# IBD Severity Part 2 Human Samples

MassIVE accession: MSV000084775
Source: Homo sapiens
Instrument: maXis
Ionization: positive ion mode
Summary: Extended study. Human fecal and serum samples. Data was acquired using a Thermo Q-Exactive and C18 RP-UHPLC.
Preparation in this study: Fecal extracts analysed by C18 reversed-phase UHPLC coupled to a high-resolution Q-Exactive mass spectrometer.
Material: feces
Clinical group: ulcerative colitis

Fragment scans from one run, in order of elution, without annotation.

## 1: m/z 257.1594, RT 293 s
58.996/3%,60.081/4%,67.054/6%,69.070/5%,79.056/9%,81.070/14%,84.080/4%,85.028/100%,88.039/7%,91.054/18%,93.069/6%,95.086/12%,102.089/4%,103.040/12%,105.069/45%,107.048/9%,111.038/4%,119.056/4%,119.085/13%,121.066/5%,121.098/5%,131.084/4%,133.067/7%,133.102/7%,144.102/36%,145.107/3%,147.115/3%,158.928/4%,161.093/3%,162.113/66%,163.112/4%,165.091/6%,197.079/4%,214.939/3%,231.138/6%,232.140/3%

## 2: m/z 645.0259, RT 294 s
89.059/52%,102.067/14%,124.084/10%,133.087/100%,144.079/8%,146.093/22%,155.099/14%,166.092/22%,168.104/14%,177.113/23%,210.116/23%,219.112/12%,265.164/15%,301.875/8%,425.391/9%,615.522/10%,643.336/13%

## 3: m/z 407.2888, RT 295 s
78.034/16%,80.049/4%,106.029/36%,107.032/2%,119.086/2%,124.040/100%,125.044/3%,211.147/2%,229.063/4%,353.246/2%

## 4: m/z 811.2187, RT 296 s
78.034/6%,106.029/100%,107.032/5%,124.040/5%,229.061/8%,337.083/3%,455.350/3%,460.116/9%,565.137/3%,688.165/11%,689.168/4%

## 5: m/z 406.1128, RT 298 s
78.033/4%,106.029/79%,107.033/4%,124.040/100%,125.043/11%,169.103/3%,173.139/2%,229.059/3%,243.139/2%,305.228/6%,323.235/5%,333.220/3%,351.232/12%,352.232/4%,369.241/7%

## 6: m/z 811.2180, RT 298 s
78.034/7%,90.974/3%,106.029/100%,107.033/5%,124.040/7%,132.987/4%,229.061/13%,460.117/6%,565.128/6%,688.170/6%,689.171/5%

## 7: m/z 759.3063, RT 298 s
86.096/24%,120.085/15%,140.069/15%,226.938/15%,297.140/16%,309.168/14%,583.258/100%,584.249/55%,585.278/18%,628.726/15%,644.018/21%,730.700/17%,741.283/32%

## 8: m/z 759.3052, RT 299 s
120.079/2%,297.124/19%,299.143/2%,473.154/3%,523.233/2%,583.256/100%,583.338/2%,584.259/35%,585.261/7%,625.272/3%,741.281/9%,742.279/3%,743.281/4%

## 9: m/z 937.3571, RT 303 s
299.140/33%,300.141/7%,457.165/2%,463.166/2%,475.170/100%,476.174/23%,477.180/4%,583.261/2%,585.279/2%,761.301/5%,762.322/3%,937.351/4%

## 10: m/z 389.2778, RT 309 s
93.070/28%,95.086/39%,105.070/45%,107.086/27%,119.086/35%,131.085/25%,133.101/65%,135.116/23%,143.085/48%,145.101/54%,147.117/37%,157.102/55%,159.117/44%,169.102/34%,171.117/29%,175.111/34%,183.117/34%,185.133/35%,197.133/46%,199.148/38%,209.132/37%,211.148/33%,223.148/23%,225.128/22%,225.163/34%,227.143/46%,235.148/37%,243.138/26%,245.153/31%,253.160/25%,271.169/22%,311.202/21%,317.227/40%,335.237/100%,353.248/88%,371.260/23%

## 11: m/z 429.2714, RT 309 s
69.070/8%,93.070/9%,105.072/12%,107.085/14%,124.124/18%,133.102/11%,145.100/21%,157.103/8%,171.118/12%,185.132/9%,197.135/13%,199.147/10%,201.157/10%,213.164/12%,225.166/9%,229.156/9%,239.176/10%,249.161/9%,253.196/11%,255.171/9%,266.101/8%,285.181/9%,307.126/10%,307.244/8%,311.200/9%,317.225/10%,318.235/10%,335.239/54%,336.242/33%,353.250/88%,354.250/48%,371.262/35%,379.123/9%,409.203/42%,410.207/18%,427.217/100%

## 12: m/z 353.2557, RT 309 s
95.085/13%,131.086/12%,143.086/100%,144.090/11%,145.101/55%,155.087/14%,156.089/13%,157.101/44%,159.117/15%,169.102/34%,170.108/42%,171.116/23%,182.107/12%,183.117/41%,184.125/14%,185.133/44%,186.137/12%,196.125/33%,197.131/26%,199.150/24%,209.134/52%,210.137/19%,211.146/12%,223.147/13%,225.165/33%,227.142/21%,235.150/64%,237.164/12%,245.154/19%,253.159/20%,271.169/26%,283.170/14%,285.185/15%,297.186/28%,317.226/21%,335.235/18%

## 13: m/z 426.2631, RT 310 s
95.085/5%,143.088/4%,145.103/4%,161.134/5%,171.117/5%,209.136/8%,225.165/4%,235.149/4%,237.111/4%,245.154/11%,253.162/5%,258.155/4%,259.168/6%,267.170/5%,271.173/15%,272.171/10%,285.184/7%,307.244/8%,317.227/16%,318.225/7%,335.237/33%,336.243/14%,337.245/7%,353.248/100%,354.251/23%,355.245/4%,371.258/45%,372.264/8%,389.273/16%,399.236/6%,399.741/4%,408.242/8%,408.746/4%,409.204/5%,417.248/7%,426.262/4%

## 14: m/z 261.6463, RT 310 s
93.069/19%,95.086/15%,107.085/11%,119.084/9%,133.100/10%,144.093/8%,147.014/8%,147.116/9%,155.076/20%,159.117/11%,164.086/8%,166.082/10%,171.087/12%,173.093/8%,175.029/10%,176.076/9%,181.055/10%,182.096/15%,186.078/7%,193.101/10%,195.106/12%,196.101/12%,199.063/15%,200.104/9%,201.111/13%,202.093/9%,205.106/31%,207.059/8%,211.151/14%,214.112/45%,219.070/8%,223.117/100%,232.122/53%,233.084/18%,241.127/28%,253.196/9%

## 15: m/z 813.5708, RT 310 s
245.154/10%,271.172/13%,272.173/2%,297.187/2%,307.247/4%,317.230/3%,335.236/24%,336.241/4%,353.248/100%,354.251/27%,355.257/4%,371.258/47%,372.261/18%,373.275/3%,389.269/78%,390.274/21%,391.274/5%,407.280/28%,408.281/11%

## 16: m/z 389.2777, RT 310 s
81.070/24%,93.070/28%,95.086/28%,105.070/42%,107.085/36%,119.086/47%,121.101/25%,131.085/37%,133.101/58%,135.117/30%,143.085/50%,145.102/63%,147.117/40%,155.086/26%,157.101/56%,159.118/43%,169.102/40%,171.117/33%,175.112/40%,183.116/34%,185.131/34%,197.132/56%,199.149/42%,209.132/41%,211.150/30%,223.148/27%,225.164/28%,227.142/30%,235.148/38%,243.138/32%,245.155/28%,253.160/28%,293.192/23%,317.229/48%,335.237/90%,353.248/100%

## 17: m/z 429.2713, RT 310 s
121.098/13%,133.102/16%,145.102/17%,155.085/16%,159.116/18%,175.111/14%,197.136/16%,227.140/16%,257.173/18%,259.167/16%,317.227/28%,335.238/16%,336.240/17%,353.249/56%,354.255/30%,355.258/14%,359.065/14%,363.692/18%,371.253/15%,409.218/18%,410.207/26%,427.220/100%

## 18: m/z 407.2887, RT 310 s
95.086/17%,105.071/17%,107.086/28%,109.101/15%,119.086/28%,133.100/15%,143.084/24%,145.101/30%,147.118/38%,157.101/28%,159.117/41%,161.132/26%,171.117/29%,183.117/25%,185.134/27%,197.133/57%,199.148/45%,211.149/24%,213.165/73%,214.166/16%,223.149/16%,225.164/35%,231.175/19%,243.138/93%,245.151/18%,271.167/20%,285.187/16%,297.188/16%,307.242/76%,308.244/25%,317.225/18%,335.238/31%,336.241/23%,353.248/100%,354.247/21%,371.256/19%

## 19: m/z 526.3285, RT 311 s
105.070/8%,107.085/9%,131.084/8%,136.039/11%,145.101/11%,147.117/13%,154.051/12%,157.102/12%,159.116/24%,171.115/9%,185.132/12%,187.151/9%,199.149/46%,209.133/10%,211.148/9%,213.164/29%,218.081/54%,225.163/10%,227.144/9%,227.179/15%,236.091/97%,237.094/12%,241.195/15%,243.175/10%,250.106/9%,290.139/8%,295.240/10%,309.259/14%,319.242/30%,337.252/74%,338.254/18%,429.262/10%,472.284/8%,490.295/100%,491.300/40%,492.304/9%

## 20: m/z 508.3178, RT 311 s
107.086/14%,121.098/11%,131.086/12%,133.101/16%,136.039/15%,145.102/12%,147.117/11%,157.102/10%,159.118/18%,161.132/10%,171.117/16%,173.133/11%,180.031/10%,183.117/10%,185.132/10%,187.111/19%,187.149/11%,199.149/81%,209.134/11%,213.162/37%,218.083/64%,219.079/13%,227.180/19%,229.161/10%,236.092/100%,237.091/11%,241.197/15%,277.192/10%,290.137/13%,295.241/10%,319.242/30%,320.245/11%,337.254/93%,338.255/22%,490.292/73%,491.299/31%

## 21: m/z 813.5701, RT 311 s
245.156/6%,271.172/11%,325.261/6%,335.239/8%,336.237/10%,353.245/75%,354.252/22%,371.257/54%,372.261/15%,389.270/100%,390.274/13%,391.279/11%,407.277/59%,408.280/23%,572.280/6%

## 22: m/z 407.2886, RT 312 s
81.070/19%,95.085/12%,107.086/28%,109.100/14%,117.070/15%,119.085/31%,121.101/15%,131.086/24%,133.101/17%,145.101/53%,147.117/37%,157.101/30%,159.117/33%,161.132/20%,163.112/14%,171.117/19%,183.117/25%,185.132/37%,195.116/13%,197.132/60%,198.140/14%,199.147/46%,211.147/14%,213.164/72%,225.164/29%,227.144/17%,239.179/27%,243.139/100%,244.141/18%,251.181/12%,307.242/78%,308.247/24%,335.240/43%,353.247/76%,354.252/37%,371.257/14%

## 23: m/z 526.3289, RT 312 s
107.088/8%,133.100/11%,136.040/16%,145.101/16%,152.032/9%,154.051/9%,159.118/8%,173.132/10%,180.030/10%,187.113/9%,192.064/13%,199.148/34%,200.148/9%,209.135/8%,211.151/11%,213.164/30%,218.083/47%,225.163/11%,227.179/18%,236.091/85%,237.093/19%,241.159/14%,241.195/14%,243.176/10%,253.194/9%,293.224/10%,295.239/8%,296.245/11%,319.242/19%,337.254/99%,338.254/16%,382.211/9%,429.260/15%,481.243/10%,490.295/100%,491.302/30%

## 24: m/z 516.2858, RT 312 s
142.939/14%,162.112/100%,163.118/7%,313.157/4%,355.167/10%,392.899/3%,453.324/4%,455.059/3%,457.195/14%,458.209/4%,459.203/3%

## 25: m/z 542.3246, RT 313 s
123.078/8%,131.084/9%,149.136/10%,154.051/9%,157.103/8%,159.119/12%,185.131/10%,192.068/14%,197.134/14%,199.150/12%,209.131/18%,211.149/20%,213.168/8%,218.080/10%,223.149/10%,227.141/31%,229.153/12%,241.161/11%,245.154/16%,253.160/8%,291.209/10%,307.236/11%,308.243/8%,311.202/11%,317.224/33%,325.252/18%,335.236/100%,336.237/24%,353.249/70%,354.257/18%,371.260/21%,488.285/22%,489.281/14%,506.287/21%,507.298/10%,524.294/8%

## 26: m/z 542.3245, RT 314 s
95.085/8%,133.101/9%,136.038/16%,154.049/19%,159.117/8%,161.130/8%,171.118/9%,173.132/7%,185.135/14%,192.064/10%,197.133/10%,199.149/16%,209.131/19%,211.148/9%,218.082/13%,225.127/9%,225.163/8%,227.144/29%,229.158/14%,235.145/9%,236.092/16%,241.160/9%,243.140/9%,249.165/13%,253.161/16%,307.238/9%,317.224/25%,335.237/100%,336.240/29%,353.247/83%,354.252/19%,371.261/16%,380.189/9%,406.196/9%,488.280/23%,506.296/15%

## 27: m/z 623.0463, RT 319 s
289.944/5%,331.954/7%,333.948/5%,353.959/7%,393.970/16%,413.977/9%,415.971/12%,455.990/20%,457.984/8%,475.993/23%,477.991/42%,540.007/100%,541.010/13%,558.015/33%

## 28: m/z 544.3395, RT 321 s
105.070/9%,107.085/15%,119.085/12%,131.086/9%,133.102/8%,135.117/8%,136.040/11%,145.102/8%,147.118/11%,154.051/11%,157.102/9%,159.117/16%,161.133/11%,171.117/11%,185.132/12%,199.148/17%,209.133/12%,211.148/9%,213.164/23%,218.082/33%,227.144/22%,227.180/19%,229.159/11%,236.092/65%,237.097/11%,241.195/18%,262.108/8%,293.226/11%,295.243/20%,319.243/37%,320.244/10%,337.253/100%,338.257/24%,355.265/8%,490.295/68%,491.298/26%

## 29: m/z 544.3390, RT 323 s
105.068/8%,119.086/8%,121.100/10%,133.102/10%,136.039/9%,145.101/10%,147.118/10%,154.050/12%,159.116/15%,161.132/8%,185.132/18%,199.149/30%,201.163/10%,209.133/20%,211.148/14%,213.165/29%,218.082/28%,225.165/8%,227.141/19%,227.180/19%,229.160/9%,236.092/75%,237.093/8%,241.161/9%,241.193/16%,263.182/8%,293.225/18%,295.243/18%,319.241/37%,320.249/11%,337.252/100%,338.255/25%,355.265/8%,490.295/86%,491.297/21%,510.095/18%

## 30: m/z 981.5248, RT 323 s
360.277/78%,423.358/100%,523.138/74%,816.943/73%,817.564/70%
